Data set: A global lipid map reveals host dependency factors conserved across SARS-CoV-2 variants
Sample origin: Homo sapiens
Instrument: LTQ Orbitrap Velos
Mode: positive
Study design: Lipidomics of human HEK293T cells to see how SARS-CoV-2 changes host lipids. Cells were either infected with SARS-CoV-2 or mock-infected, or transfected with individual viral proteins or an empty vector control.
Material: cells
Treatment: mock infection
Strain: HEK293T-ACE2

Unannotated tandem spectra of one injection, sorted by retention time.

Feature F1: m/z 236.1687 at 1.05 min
strong (>30%): 104.1215
medium (5-30%): 56.0088 159.1257 170.9541 180.0780 194.9904 208.2626 218.1648
weak (<5%): 118.0198 132.0845 147.0116 152.1199 173.1375 194.0999

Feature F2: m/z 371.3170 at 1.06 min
strong (>30%): 128.9167 147.0536 259.0893
medium (5-30%): 111.0659 158.9966 241.1407 251.1866 265.1975 271.1831 283.2774 309.2041 335.9048
weak (<5%): 329.1920 353.2499

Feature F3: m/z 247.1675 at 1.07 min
strong (>30%): 124.0873
medium (5-30%): 206.1417 247.1704
weak (<5%): 140.0205 162.9291 213.1998 236.2496

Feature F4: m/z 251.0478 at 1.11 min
strong (>30%): 233.1928
medium (5-30%): 82.0158 98.9289 114.9590 163.2094 167.1363 175.1484 177.1969 191.2256 193.0723 201.0654 215.2210 223.2698 236.1169

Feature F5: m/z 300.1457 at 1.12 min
strong (>30%): 282.3516 283.2519
medium (5-30%): 109.0436 159.1275 164.9160 193.1770 202.1357 221.0994 239.0933 244.3007 253.0739 258.1683 258.8261 265.2330

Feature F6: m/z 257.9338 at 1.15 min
strong (>30%): 178.8227 247.9967 257.9342

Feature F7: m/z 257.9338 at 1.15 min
strong (>30%): 158.1256 198.1758 199.1064 200.0033 240.1878 241.2064
medium (5-30%): 116.9919 172.9305 178.0641 195.1843 211.0933 215.9990 227.1715 229.2307

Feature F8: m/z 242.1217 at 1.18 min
strong (>30%): 242.1216
weak (<5%): 102.9884 116.1430 117.0479 122.0379 128.1108 167.9485 200.9388 230.2527

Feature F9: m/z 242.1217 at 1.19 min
strong (>30%): 224.1236 225.1360
medium (5-30%): 154.1008 180.1996 197.1169 200.0389 200.9188 206.0307 207.1750 214.2266
weak (<5%): 117.0458 120.0933 145.0392 182.0663

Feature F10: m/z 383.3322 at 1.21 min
strong (>30%): 383.3325
medium (5-30%): 247.2437 327.0802
weak (<5%): 125.0264 240.8154 245.7950 326.7783

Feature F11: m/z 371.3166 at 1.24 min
strong (>30%): 129.0772 241.2526 259.1396
medium (5-30%): 111.0959 147.1072 158.9858 251.2009 277.0211 311.2549 315.1910 353.4010
weak (<5%): 123.1123 213.2723 354.4106

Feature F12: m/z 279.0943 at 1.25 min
strong (>30%): 279.0944
weak (<5%): 101.0302 131.9503 132.9110 133.1397 148.0349 228.7425 242.2249 271.9043

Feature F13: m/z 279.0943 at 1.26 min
strong (>30%): 205.1147 261.1129
medium (5-30%): 83.1167 125.0927 135.1086 145.0590 161.1836 164.9456 167.0674 209.1898 218.9697 232.9219 237.1937 262.1517

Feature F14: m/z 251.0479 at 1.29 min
strong (>30%): 233.1596
medium (5-30%): 120.1152 123.1462 147.0186 165.1575 174.8654 181.1834 193.0297 205.1853 209.2538 210.0318 222.1700 223.2188
weak (<5%): 171.0793

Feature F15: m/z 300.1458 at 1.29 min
strong (>30%): 283.2743
medium (5-30%): 187.0986 200.0424 226.1401 240.9942 282.3081 283.8756
weak (<5%): 109.0849 119.0758 138.1166 140.9949 159.0294 168.1645 204.8090

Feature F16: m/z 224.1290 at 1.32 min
strong (>30%): 164.0157 165.1198 182.0532 206.2365 208.1091
medium (5-30%): 103.0489 154.1631 161.0242 166.1715 177.2097 189.2078 207.0416

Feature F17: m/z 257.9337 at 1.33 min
strong (>30%): 257.9345
medium (5-30%): 114.1009 153.0346 196.0832 227.0903

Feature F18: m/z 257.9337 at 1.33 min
strong (>30%): 197.9759 200.0428 217.0782 239.2074 240.2939 241.1992
medium (5-30%): 126.1612 127.1220 142.1096 197.1429 230.2753
weak (<5%): 201.1715

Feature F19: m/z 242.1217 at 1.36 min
strong (>30%): 242.1216
weak (<5%): 91.9824 134.1203 197.9941 227.0087

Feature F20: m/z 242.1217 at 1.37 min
strong (>30%): 224.2061 225.2236
medium (5-30%): 59.0811 81.0302 106.0622 138.1368 182.0788 195.9626 202.0189 214.1379
weak (<5%): 117.0123 183.0199 184.1539 199.9971

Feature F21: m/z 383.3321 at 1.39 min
strong (>30%): 163.0961 247.1746 365.3455
medium (5-30%): 201.1965 211.2581 221.2631 231.2010 253.2297 257.2319 321.6739 323.3084 325.3542 327.2908 366.3495

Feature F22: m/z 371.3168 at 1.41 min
strong (>30%): 129.1022 147.0202 241.1600 259.2706
medium (5-30%): 111.1479 159.0664 258.1459 311.3837 313.8140 329.2947 353.4133
weak (<5%): 277.0320 283.2670 297.3613

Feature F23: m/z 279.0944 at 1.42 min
strong (>30%): 279.0944
weak (<5%): 105.9003 108.1222 139.8962 186.9569

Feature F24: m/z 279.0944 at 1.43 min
strong (>30%): 204.9893 261.2112
medium (5-30%): 113.1415 135.1027 149.0437 152.1049 164.9932 177.1282 181.0218 220.2077 221.2323 223.0944 236.2099 237.2326

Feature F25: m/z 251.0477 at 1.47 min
strong (>30%): 233.1681
medium (5-30%): 81.1167 121.0288 147.9332 175.1305 179.0926 191.2220 195.0922 209.1949 215.2542
weak (<5%): 107.8960 110.8507 131.1532 135.1391

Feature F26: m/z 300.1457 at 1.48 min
strong (>30%): 282.2663 283.2654
medium (5-30%): 127.1626 141.1687 143.1055 159.0184 214.1624 226.1970 234.2899 236.2912 241.1890 241.9901 258.1443 281.2870

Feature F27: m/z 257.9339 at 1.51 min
strong (>30%): 208.0364 257.9333

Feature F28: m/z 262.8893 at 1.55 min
strong (>30%): 262.8893
medium (5-30%): 104.9925 105.0753 127.0687 130.8547 145.9683 160.0603 163.0609 164.9312 171.8780

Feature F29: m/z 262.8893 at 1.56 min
strong (>30%): 245.2020
medium (5-30%): 117.0770 135.1469 148.1718 161.2067 164.8915 169.1943 201.1733 203.0326 205.2159 207.2144 234.1787 235.2334 246.2037

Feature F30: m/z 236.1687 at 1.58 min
strong (>30%): 104.0845 218.1039
medium (5-30%): 119.1487 159.0656 171.0273 174.0206 194.0544 195.0481 208.0459 219.1044
weak (<5%): 180.0984

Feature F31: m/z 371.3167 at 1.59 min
strong (>30%): 129.0689 147.1054 241.1898 259.0875
medium (5-30%): 111.0037 158.9882 227.1530 283.3212 309.2501 313.1683 315.2020 353.0848
weak (<5%): 310.9857 314.0584

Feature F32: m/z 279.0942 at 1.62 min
strong (>30%): 204.9684 261.1549
medium (5-30%): 141.1621 148.9918 164.9525 167.0616 180.9148 192.1765 233.0858 235.2004 237.1252 243.1276 251.0826 262.2334

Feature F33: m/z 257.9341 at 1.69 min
strong (>30%): 160.1424 250.2302 257.9332

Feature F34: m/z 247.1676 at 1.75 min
strong (>30%): 124.0872
medium (5-30%): 104.9925 114.9511 206.1393 247.1687
weak (<5%): 196.9973 227.2466 228.1222 234.8948

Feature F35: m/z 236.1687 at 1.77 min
strong (>30%): 104.0380
medium (5-30%): 159.0884 178.1356 195.0590 208.0747 218.1525
weak (<5%): 118.1251 171.1859 219.2474

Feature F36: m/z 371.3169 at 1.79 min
strong (>30%): 129.0301 147.0696 241.1655 259.1243
medium (5-30%): 111.1352 158.9917 177.2253 243.1875 265.3124 297.1226 311.1797 313.0100 353.3056
weak (<5%): 354.3661

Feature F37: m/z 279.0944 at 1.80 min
strong (>30%): 205.1161 261.2592
medium (5-30%): 97.0150 149.0685 164.9685 181.0433 202.7909 221.1490 233.2068 236.1935 243.2548 251.1974 262.1278 265.1612

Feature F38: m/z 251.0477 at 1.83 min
strong (>30%): 192.9208 233.1692
medium (5-30%): 117.0323 120.1229 121.1444 137.1695 149.1105 157.0406 159.1282 191.1962 209.1981 210.0271 215.2380 232.1288

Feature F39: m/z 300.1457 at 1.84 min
strong (>30%): 282.1811 283.2119
medium (5-30%): 95.0738 124.0259 128.1333 153.0941 159.0665 239.9548 241.1056 242.0810 257.1999
weak (<5%): 136.0846 185.2374 244.2843

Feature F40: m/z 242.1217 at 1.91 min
strong (>30%): 242.1217
weak (<5%): 152.0885

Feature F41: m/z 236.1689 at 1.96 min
strong (>30%): 104.0350 218.1777
medium (5-30%): 119.1019 159.0661 171.1940 195.1555 208.2552 219.1464
weak (<5%): 141.9006 194.1036 221.1869

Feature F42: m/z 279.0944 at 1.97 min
strong (>30%): 279.0943
weak (<5%): 170.9436 192.7896 251.0528

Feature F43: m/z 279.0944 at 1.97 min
strong (>30%): 165.0704 205.0791 261.2607
medium (5-30%): 148.9901 167.0828 180.9681 193.0646 201.2549 218.8833 221.0484 235.2355 237.2395 243.1795 262.2367

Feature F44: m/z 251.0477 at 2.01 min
strong (>30%): 175.1875 195.1284 233.1980
medium (5-30%): 87.1003 123.0542 127.1490 178.1326 192.9607 205.0186 209.1147 209.8414 214.9658 219.1109 222.2776

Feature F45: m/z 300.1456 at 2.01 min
strong (>30%): 282.2137 283.1299
medium (5-30%): 155.0984 158.9420 188.0182 199.0853 201.1100 210.1020 238.0482 240.1906 241.1030 241.9818 254.2383 265.3281

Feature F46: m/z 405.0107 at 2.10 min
strong (>30%): 97.0792 274.9691 307.0196 387.2010
medium (5-30%): 227.0802 255.1940 288.9105 292.8783 325.1045 327.2951 349.2364 361.3112 363.2224 388.0995

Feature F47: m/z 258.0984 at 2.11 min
strong (>30%): 258.0971
weak (<5%): 93.1205 111.0583 113.9292 132.8861 250.1810 255.7170

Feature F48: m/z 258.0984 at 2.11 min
strong (>30%): 140.1228 198.2197 239.2845 240.2047 241.0532
medium (5-30%): 90.0268 117.0083 146.1107 152.0127 184.1510 185.1324 199.1105 223.2560 226.2656

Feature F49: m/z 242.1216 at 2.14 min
strong (>30%): 182.1165 183.1579 224.1592 225.2013
medium (5-30%): 132.0290 140.0873 169.1809 181.0616 188.1860 195.8501 199.2018 200.0167 207.1275 214.2261

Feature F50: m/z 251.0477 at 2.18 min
strong (>30%): 233.2259 234.1054
medium (5-30%): 109.0797 117.1043 121.1044 161.1641 168.0595 181.1972 187.1466 195.2124 205.1462 209.2033 215.0234 231.8308

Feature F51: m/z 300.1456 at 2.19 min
strong (>30%): 282.1768 283.1808
medium (5-30%): 127.9904 208.0993 218.1721 225.1907 226.1021 242.0810 254.1709 256.1709 264.3116 265.1168 268.0100 272.2001

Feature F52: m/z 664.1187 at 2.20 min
strong (>30%): 524.0543 542.0358 607.3550 608.4111
medium (5-30%): 551.3386 552.4667 629.2841 645.7643 646.5346 647.4623 653.0555
weak (<5%): 409.2664 523.1613 655.9357

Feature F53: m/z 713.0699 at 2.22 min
strong (>30%): 695.6704
medium (5-30%): 432.1904 453.3500 504.4193 524.3643 527.3646 598.3860 607.9926 660.9254 678.3759 685.5256 687.5039 696.4739 701.7065

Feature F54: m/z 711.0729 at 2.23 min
strong (>30%): 425.9362 692.5981 693.5480 694.4713
medium (5-30%): 242.1873 353.3911 403.4567 516.5648 614.5095 629.1643 641.3370 643.9374 679.3733 698.2476

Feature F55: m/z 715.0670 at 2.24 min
strong (>30%): 697.6310
medium (5-30%): 303.1209 488.5957 505.4835 507.4879 570.2535 587.7596 612.8679 635.0645 681.3376 687.8519 698.4259 699.2831 706.5479

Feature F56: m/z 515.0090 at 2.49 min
strong (>30%): 104.9925 186.9961 268.9995

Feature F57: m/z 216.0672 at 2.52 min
strong (>30%): 127.9730
medium (5-30%): 85.0266 111.0473 188.0289
weak (<5%): 156.0186 184.2234

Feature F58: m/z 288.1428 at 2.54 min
strong (>30%): 226.1339 256.1072 270.1583
medium (5-30%): 143.0794 145.0309 168.9978 184.1185 190.2170 195.2455 206.1142 212.2438 227.1212 229.1607 271.1229

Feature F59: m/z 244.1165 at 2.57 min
strong (>30%): 226.2272
medium (5-30%): 162.1307 201.1289 209.1841 212.2061 217.2443 227.1051
weak (<5%): 111.0799 130.1077 143.8323 146.1470 225.2249

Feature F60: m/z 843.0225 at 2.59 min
strong (>30%): 678.8865 760.8255
medium (5-30%): 514.9681 596.9020 677.4494
weak (<5%): 432.9541 514.0049 679.5066 759.3449

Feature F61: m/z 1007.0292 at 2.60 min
strong (>30%): 842.9506
medium (5-30%): 679.0145 760.9427 841.9351 924.2788 925.0116
weak (<5%): 514.9664

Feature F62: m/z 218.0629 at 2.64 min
strong (>30%): 218.0621
weak (<5%): 130.0101

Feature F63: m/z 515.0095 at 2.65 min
strong (>30%): 186.9962 268.9996
medium (5-30%): 104.9926

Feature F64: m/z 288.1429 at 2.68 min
strong (>30%): 182.1573 199.0029 226.1948 270.0562
medium (5-30%): 83.1155 123.0252 212.1750 224.1196 226.8543 230.1968 243.7564 256.1834 268.9570 271.1626

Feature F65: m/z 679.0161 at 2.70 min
strong (>30%): 515.0335
medium (5-30%): 514.1596 596.8928
weak (<5%): 432.9044 513.0299

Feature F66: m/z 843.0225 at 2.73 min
strong (>30%): 514.9253 678.8665 760.8267
medium (5-30%): 596.8865
weak (<5%): 432.9525 677.2809 679.6082 759.5837

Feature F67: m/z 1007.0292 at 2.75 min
strong (>30%): 842.8854
medium (5-30%): 679.0416 761.0164 841.5250 924.8540
weak (<5%): 515.0804 840.8460 923.2518

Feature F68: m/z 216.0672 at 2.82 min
strong (>30%): 85.1123 128.0380
medium (5-30%): 111.0774 156.1111 198.1174

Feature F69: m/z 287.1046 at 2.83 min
strong (>30%): 182.0381 255.1535 269.0862
medium (5-30%): 125.0741 155.1202 181.1343 183.1621 197.1487 204.9777 212.0024 227.0403 228.1633 229.1451 241.1736

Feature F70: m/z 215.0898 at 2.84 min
strong (>30%): 215.0898
weak (<5%): 176.8310

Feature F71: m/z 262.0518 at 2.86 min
strong (>30%): 107.0616 156.1200 204.1576 217.2527 230.0854 244.0835 245.2106
medium (5-30%): 127.0220 129.0380 150.1723 203.1023 220.1513 235.0927 243.2471

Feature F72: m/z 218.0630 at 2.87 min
strong (>30%): 218.0617
weak (<5%): 91.0347 92.1182 112.9560 130.0098 139.0428 143.0277

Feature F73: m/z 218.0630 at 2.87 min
strong (>30%): 139.1269 156.1241 180.1912 201.2170
medium (5-30%): 87.1072 121.1500 159.1710 186.1427
weak (<5%): 105.0009

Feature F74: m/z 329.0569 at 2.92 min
strong (>30%): 229.1057 293.1939 311.2057
medium (5-30%): 104.9930 119.9941 147.0858 201.0959 247.0054 277.2191
weak (<5%): 95.0858 98.8836 98.9849 141.0745 155.0902

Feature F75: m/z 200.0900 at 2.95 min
strong (>30%): 183.1211
medium (5-30%): 138.1349 139.1439 147.1197 156.1232 165.1123 171.0856 182.2070
weak (<5%): 159.0605 168.1172

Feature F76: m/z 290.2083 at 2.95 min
strong (>30%): 94.9734 100.1083 121.9333 148.9605 161.9692 167.8831 183.9697 187.8379 218.2342 254.1320 254.2983 263.0779

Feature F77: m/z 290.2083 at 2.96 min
strong (>30%): 183.9846 272.2200 273.1619
medium (5-30%): 155.0830 161.0705 186.1526 227.1033 228.1031 230.1623 231.0221 232.2166 248.2169 255.0991 258.2278

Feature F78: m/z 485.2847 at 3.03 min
strong (>30%): 254.1344 348.9510 427.2449 467.3616 468.2791
medium (5-30%): 171.1205 184.1073 289.1700 311.1522 391.0020 400.8639 424.3021 425.1882 441.2774

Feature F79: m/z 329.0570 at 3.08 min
strong (>30%): 311.2048
medium (5-30%): 119.9936 127.0582 201.0950 223.1154 277.2173 293.1950
weak (<5%): 99.0266 141.0741 147.0846 155.0902 158.9650 226.8880 265.2005

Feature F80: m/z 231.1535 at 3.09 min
strong (>30%): 132.0138 213.1588
medium (5-30%): 139.0414 144.0577 155.0840 161.1800 170.8859 173.0544 174.0354 189.1257 196.1321 203.2185 204.2249 214.1445

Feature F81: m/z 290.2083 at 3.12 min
strong (>30%): 185.1831 204.2241 254.2439 255.0859 272.2416 273.1065
medium (5-30%): 191.1607 201.1782 217.0730 227.1582 228.1959 245.0929 248.0244 262.2169

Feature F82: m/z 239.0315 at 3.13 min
strong (>30%): 239.0316
medium (5-30%): 133.0863
weak (<5%): 99.9986 113.9326 126.0289 137.8399 142.0714 146.8270 154.8944 176.2279 221.1170 236.7353

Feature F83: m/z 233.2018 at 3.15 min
strong (>30%): 107.0285 108.0358
medium (5-30%): 151.1233 171.1763 215.0892
weak (<5%): 90.0797 112.1449 170.1737 205.2618 216.0481

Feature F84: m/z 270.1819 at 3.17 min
strong (>30%): 188.0677 200.0241
medium (5-30%): 167.9429 252.0458

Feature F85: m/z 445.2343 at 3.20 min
strong (>30%): 308.9313 387.1772 427.3128 428.3493 436.6674
medium (5-30%): 295.1047 314.9340 325.1215 333.1587 358.3103 385.1310 399.3111 413.2890 426.6785

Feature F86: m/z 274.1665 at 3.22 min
strong (>30%): 216.1822 256.1187 257.1630
medium (5-30%): 107.0903 116.0743 168.0639 172.0876 188.2392 196.1698 200.0369 207.1888 208.2328 212.1512 246.0522

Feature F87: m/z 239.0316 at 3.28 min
strong (>30%): 129.9725 133.0867 141.1399 165.0560 181.1711 183.1942 193.1241 221.1190 221.1558 239.0327
medium (5-30%): 104.9029

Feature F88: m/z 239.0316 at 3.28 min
strong (>30%): 72.0634 88.0351
medium (5-30%): 89.0516 133.0729 181.2144 193.2082 221.1526
weak (<5%): 151.0606 163.0557 211.2384

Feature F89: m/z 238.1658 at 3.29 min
strong (>30%): 75.1075 144.0511 156.1479 168.1744 178.2200 196.2126 210.2336 220.1809 221.1104
medium (5-30%): 88.9848 197.0101 203.1653 206.1975 218.1932

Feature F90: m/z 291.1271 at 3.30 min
strong (>30%): 217.0044 234.9998 259.0487
medium (5-30%): 184.9362 273.1180
weak (<5%): 241.1162 245.1594

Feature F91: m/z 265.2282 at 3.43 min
strong (>30%): 72.0782 176.0853 192.0959 220.1266
medium (5-30%): 177.0853 183.0750 206.1037 247.1820
